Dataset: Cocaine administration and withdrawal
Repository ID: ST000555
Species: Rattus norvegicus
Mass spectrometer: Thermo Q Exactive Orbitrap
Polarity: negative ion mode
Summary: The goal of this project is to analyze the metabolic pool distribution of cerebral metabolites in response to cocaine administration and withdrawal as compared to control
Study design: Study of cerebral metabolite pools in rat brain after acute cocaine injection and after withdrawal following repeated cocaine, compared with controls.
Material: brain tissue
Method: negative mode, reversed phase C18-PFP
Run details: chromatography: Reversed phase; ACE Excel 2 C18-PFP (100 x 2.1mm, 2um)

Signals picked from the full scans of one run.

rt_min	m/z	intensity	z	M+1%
5.29	281.3	7.9e6	1	18
5.29	617.3	1.2e6	1	29
5.29	239.3	1.1e6	1	17
5.29	421.2	1.1e5	1	14
5.29	91.0	9.6e4	-	-
5.29	518.2	8.3e4	-	-
5.29	291.3	6.7e4	1	14
5.29	951.0	5.3e4	-	-
5.30	354.9	2.6e6	1	20
5.30	593.3	9.8e5	1	38
5.30	353.4	1.4e5	-	-
5.30	610.3	1.4e5	1	31
5.30	419.2	6.3e4	-	-
5.30	374.1	4.8e4	-	-
5.30	254.4	2.9e6	1	16
5.30	606.2	5.8e4	-	-
5.31	227.2	1.2e7	1	17
5.31	583.0	4.1e5	1	35
5.31	454.8	1.9e5	-	-
5.31	494.2	1.4e5	1	39
5.31	273.0	1.0e5	-	-
5.31	632.2	9.3e4	-	-
5.31	347.2	5.9e4	-	-
5.31	888.6	5.2e4	-	-
5.31	646.8	5.2e4	1	46
5.31	456.3	5.1e4	-	-
5.31	582.0	4.9e4	-	-
5.32	301.2	3.5e7	1	20
5.32	569.3	1.0e6	1	38
5.32	632.9	6.7e5	1	39
5.32	656.7	5.1e5	1	44
5.32	601.6	3.1e5	-	-
5.32	504.9	2.6e5	-	-
5.32	504.4	1.6e5	-	-
5.32	385.0	6.9e4	-	-
5.32	660.5	6.0e4	-	-
5.32	448.6	5.1e4	-	-
5.32	893.4	4.7e4	1	83
5.32	277.2	2.2e7	1	19
5.32	579.1	1.2e6	-	-
